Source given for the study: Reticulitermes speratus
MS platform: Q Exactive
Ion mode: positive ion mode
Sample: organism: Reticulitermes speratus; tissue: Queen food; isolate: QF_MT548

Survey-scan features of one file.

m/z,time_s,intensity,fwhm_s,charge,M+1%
452.322,2253,2.5e4,290,-,-
521.773,2255,7.2e4,13,-,-
630.770,2255,5.5e4,11,-,-
551.799,2255,5.4e4,11,-,-
546.764,2255,5.2e4,11,-,-
535.825,2255,5.1e4,13,-,-
276.121,2255,3.7e4,24,-,-
361.872,2255,3.5e4,38,-,-
511.777,2255,2.9e4,13,-,-
310.207,2255,2.7e4,49,-,-
465.867,2259,1.3e5,13,-,-
490.816,2259,1.2e5,11,-,-
489.868,2259,1.1e5,13,-,-
613.917,2259,1.1e5,13,-,-
410.787,2259,1.1e5,13,-,-
511.848,2259,9.3e4,13,-,-
548.880,2259,9.1e4,13,-,-
513.807,2259,8.9e4,11,-,-
463.866,2259,8.7e4,13,-,-
526.876,2259,8.6e4,11,-,-
408.787,2259,8.5e4,13,-,-
512.823,2259,8.4e4,13,-,-
517.779,2259,8.4e4,13,-,-
485.875,2259,8.1e4,11,-,-
453.785,2259,7.7e4,11,-,-
496.745,2259,7.5e4,13,-,-
412.783,2259,7.2e4,11,-,-
617.714,2259,7.0e4,13,-,-
523.866,2259,6.8e4,13,-,-
486.892,2259,6.7e4,11,-,-
629.965,2259,5.9e4,13,-,-
631.963,2259,5.4e4,13,-,-
508.801,2259,4.9e4,13,-,-
480.771,2259,4.5e4,13,-,-
554.773,2259,4.5e4,13,-,-
506.880,2259,4.2e4,13,-,-
493.801,2259,4.1e4,13,-,-
585.766,2259,3.8e4,13,-,-
467.863,2259,3.8e4,13,-,-
424.840,2259,3.6e4,11,-,-
587.953,2259,3.5e4,11,-,-
593.379,2259,3.3e4,18,-,-
281.100,2259,3.0e4,49,-,-
335.845,2259,2.9e4,29,-,-
558.804,2259,2.8e4,13,-,-
318.191,2259,2.4e4,24,-,-
449.814,2261,1.3e5,11,-,-
449.790,2261,1.2e5,13,-,-
467.803,2261,1.2e5,18,1,16
425.815,2261,1.2e5,13,-,-
567.911,2261,1.0e5,13,-,-
525.865,2261,9.8e4,13,-,-
562.737,2261,9.8e4,13,-,-
478.775,2261,9.7e4,13,-,-
429.810,2261,9.4e4,13,-,-
492.749,2261,8.8e4,13,-,-
554.807,2261,8.2e4,13,-,-
509.814,2261,8.0e4,11,-,-
507.878,2261,8.0e4,13,-,-
601.740,2261,7.8e4,13,-,-
360.991,2261,7.6e4,16,-,-
392.994,2261,6.6e4,12,-,-
560.737,2261,6.5e4,13,-,-
591.815,2261,6.4e4,13,-,-
476.775,2261,6.4e4,13,-,-
420.989,2261,6.2e4,13,-,-
447.820,2261,5.7e4,11,-,-
488.856,2261,5.0e4,13,-,-
575.841,2261,4.9e4,11,-,-
535.752,2261,4.7e4,11,-,-
508.828,2261,4.5e4,11,-,-
579.758,2261,3.9e4,11,-,-
492.827,2261,3.8e4,13,-,-
243.043,2261,3.4e4,33,-,-
576.711,2261,3.3e4,13,-,-
551.763,2261,3.2e4,13,-,-
238.064,2261,2.9e4,35,-,-
422.804,2261,2.7e4,23,-,-
354.816,2261,2.7e4,32,-,-
393.066,2263,1.2e5,16,-,-
359.947,2263,8.0e4,13,-,-
564.733,2263,5.6e4,13,-,-
578.711,2263,5.6e4,13,-,-
373.963,2263,5.2e4,16,-,-
401.262,2263,4.0e4,35,-,-
362.991,2263,3.5e4,23,-,-
223.989,2263,3.2e4,21,-,-
319.872,2263,3.0e4,26,-,-
446.291,2263,2.8e4,28,-,-
281.166,2263,2.5e4,119,-,-
268.855,2266,4.8e4,35,-,-
305.236,2268,3.6e4,31,-,-
465.802,2268,2.7e4,35,-,-
760.585,2271,1.4e5,9,1,58
472.818,2271,3.6e4,12,-,-
697.227,2271,3.4e4,76,-,-
248.186,2271,2.3e4,20,-,-
304.311,2273,1.2e5,12,-,-
336.843,2273,7.8e4,27,-,-
404.830,2273,5.5e4,37,-,-
